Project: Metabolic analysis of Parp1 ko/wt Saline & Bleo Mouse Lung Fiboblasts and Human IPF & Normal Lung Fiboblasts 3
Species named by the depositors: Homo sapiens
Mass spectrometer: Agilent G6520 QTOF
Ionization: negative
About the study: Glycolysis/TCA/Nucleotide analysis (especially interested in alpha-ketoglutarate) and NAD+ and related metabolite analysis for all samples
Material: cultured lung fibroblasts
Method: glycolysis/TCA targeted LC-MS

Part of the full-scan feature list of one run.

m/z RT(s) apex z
195.033 1903 8.0e2 -
357.931 1903 7.9e2 -
262.061 1903 7.2e2 -
116.073 1904 5.2e2 -
211.062 1905 5.3e2 -
796.021 1906 1.0e3 -
345.088 1906 1.0e3 -
129.091 1906 9.4e2 -
181.008 1906 8.9e2 -
176.989 1906 8.4e2 -
935.961 1906 8.3e2 -
299.005 1906 7.9e2 -
305.244 1906 7.7e2 -
828.991 1906 7.7e2 -
242.173 1906 6.5e2 -
1036.068 1906 6.4e2 -
989.017 1906 6.1e2 -
187.099 1906 5.4e2 -
387.014 1906 5.4e2 -
265.150 1906 5.0e2 -
897.018 1907 9.5e2 -
271.084 1907 8.7e2 -
174.991 1907 7.9e2 -
347.007 1907 7.7e2 -
223.018 1907 6.2e2 -
481.962 1907 5.9e2 -
303.230 1907 5.1e2 -
130.086 1908 6.2e2 -
347.085 1910 7.3e2 -
380.990 1910 6.1e2 -
137.891 1911 6.8e2 -
276.051 1911 5.4e2 -
209.067 1912 8.8e2 -
250.041 1912 7.6e2 -
277.047 1912 5.9e2 -
599.597 1912 5.2e2 -
196.903 1913 5.7e2 -
437.103 1913 5.1e2 -
293.178 1914 6.6e2 -
249.975 1914 6.0e2 -
